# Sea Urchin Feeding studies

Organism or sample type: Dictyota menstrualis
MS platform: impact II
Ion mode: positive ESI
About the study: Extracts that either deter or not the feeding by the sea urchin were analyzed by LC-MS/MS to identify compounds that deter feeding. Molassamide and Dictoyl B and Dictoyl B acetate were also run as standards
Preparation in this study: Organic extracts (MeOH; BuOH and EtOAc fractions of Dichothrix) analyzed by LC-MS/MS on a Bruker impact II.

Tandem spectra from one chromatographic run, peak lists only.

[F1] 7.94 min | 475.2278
m/e	intensity
81.0697	185
93.0697	183
105.0699	121
109.1003	146
119.0857	88
131.0853	98
145.1013	93
147.1168	54
157.1013	84
171.1163	64
473.2626	84
475.2280	999

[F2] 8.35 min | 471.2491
m/e	intensity
105.0695	53
109.1010	92
195.1160	114
209.1320	74
239.1787	125
251.1791	108
471.2478	999

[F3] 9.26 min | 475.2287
m/e	intensity
81.0693	145
93.0696	161
105.0696	123
109.1002	158
119.0853	114
121.1005	54
131.0853	106
143.0849	109
171.1178	75
475.2267	999

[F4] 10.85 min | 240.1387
m/e	intensity
109.1009	45
143.0839	57
155.0851	85
165.0691	105
167.0853	85
180.0915	88
183.0780	66
184.0755	75
210.0920	90
224.1075	78
240.1379	999

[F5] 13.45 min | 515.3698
m/e	intensity
72.0807	22
100.1123	168
114.1279	999
160.1340	190
515.3691	633

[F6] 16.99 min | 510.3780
m/e	intensity
81.0692	40
93.0691	63
100.1109	85
144.1017	132
510.3772	999

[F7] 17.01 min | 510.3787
m/e	intensity
79.0532	34
93.0698	49
100.1113	79
109.1010	33
144.1014	114
510.3775	999

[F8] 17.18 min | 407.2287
m/e	intensity
91.0532	142
105.0700	140
119.0859	55
407.2278	999

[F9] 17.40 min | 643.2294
m/e	intensity
109.1006	38
145.1004	23
157.0997	29
519.1935	53
537.2033	47
565.1980	49
593.1951	63
625.2195	73
643.2303	999

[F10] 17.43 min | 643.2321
m/e	intensity
105.0699	35
109.1001	41
145.1006	35
519.1951	53
643.2294	999

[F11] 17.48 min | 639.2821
m/e	intensity
451.2128	55
465.2276	58
503.2452	70
535.2691	85
552.2717	119
579.2599	53
639.2789	999

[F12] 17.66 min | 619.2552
m/e	intensity
310.3105	49
484.2245	31
500.2200	29
545.2540	115
619.2534	999
